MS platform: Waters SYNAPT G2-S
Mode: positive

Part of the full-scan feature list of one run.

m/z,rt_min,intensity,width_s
833.225,11.25,4.4e2,5
386.316,11.25,4.2e2,6
133.029,11.26,7.4e2,12
145.029,11.31,4.1e2,4
686.178,11.31,3.8e2,5
760.204,11.32,6.7e2,8
834.218,11.32,4.5e2,7
255.133,11.33,5.5e2,4
610.171,11.33,6.3e2,5
759.208,11.33,8.5e2,1
427.303,11.33,4.8e2,1
365.301,11.33,3.7e2,1
685.189,11.34,7.8e2,4
385.801,11.34,5.0e2,2
907.240,11.34,4.0e2,5
262.057,11.34,5.6e2,13
833.224,11.34,5.0e2,5
281.148,11.35,5.8e2,3
300.235,11.36,7.5e2,3
280.116,11.36,5.5e2,3
265.045,11.38,5.0e2,4
336.994,11.38,4.4e2,3
235.672,11.38,3.9e2,4
278.714,11.38,5.9e2,1
317.081,11.38,3.9e2,5
445.080,11.38,3.8e2,3
250.077,11.38,4.3e2,2
147.045,11.39,6.2e2,1
257.196,11.39,3.9e2,3
337.089,11.39,6.9e2,7
361.358,11.39,6.2e2,8
906.236,11.39,3.8e2,6
62.989,11.40,4.0e2,1
686.189,11.40,6.3e2,2
384.259,11.40,4.8e2,2
761.197,11.40,4.2e2,5
685.190,11.41,8.7e2,6
279.132,11.41,6.6e2,3
760.210,11.41,5.2e2,2
354.161,11.41,8.8e2,5
81.069,11.41,5.2e2,3
470.339,11.41,4.9e2,4
611.172,11.41,4.0e2,1
163.039,11.42,4.9e2,5
364.182,11.42,4.0e2,7
686.179,11.42,4.1e2,3
350.108,11.42,3.8e2,2
376.958,11.45,5.9e2,3
833.220,11.45,5.6e2,4
429.113,11.45,3.7e2,3
386.315,11.46,3.8e2,6
237.055,11.47,6.1e2,4
238.021,11.47,4.3e2,23
835.226,11.47,3.7e2,2
300.232,11.47,5.2e2,3
257.193,11.47,4.3e2,6
833.224,11.48,4.5e2,2
321.239,11.48,4.4e2,2
427.069,11.49,6.7e2,13
407.324,11.49,6.0e2,2
364.796,11.49,4.7e2,11
365.300,11.49,4.1e2,2
173.059,11.50,4.7e2,10
71.048,11.50,6.9e2,17
834.219,11.50,6.0e2,4
447.123,11.50,5.3e2,4
761.207,11.50,3.8e2,6
832.232,11.50,4.2e2,6
361.086,11.51,8.0e2,5
833.218,11.51,5.3e2,5
250.073,11.51,4.7e2,4
322.257,11.56,4.0e2,8
132.014,11.56,3.7e2,4
281.146,11.56,6.2e2,3
136.009,11.57,4.7e2,5
611.170,11.57,4.9e2,1
158.993,11.58,3.8e2,4
759.196,11.58,7.1e2,1
455.108,11.59,4.9e2,3
386.315,11.59,4.8e2,4
362.088,11.59,3.9e2,4
194.974,11.59,3.9e2,3
62.989,11.59,3.9e2,3
906.235,11.62,4.1e2,3
104.999,11.62,8.6e2,3
364.182,11.62,3.7e2,6
336.997,11.62,9.0e2,2
686.188,11.62,6.0e2,12
342.759,11.62,5.8e2,2
384.257,11.62,5.3e2,4
334.332,11.62,5.0e2,2
305.299,11.62,3.9e2,3
255.132,11.63,7.6e2,13
685.181,11.63,4.5e2,1
407.325,11.63,3.7e2,4
361.087,11.63,7.3e2,4
343.274,11.64,5.1e2,6
305.295,11.64,6.7e2,1
386.317,11.64,6.1e2,1
610.173,11.64,5.9e2,4
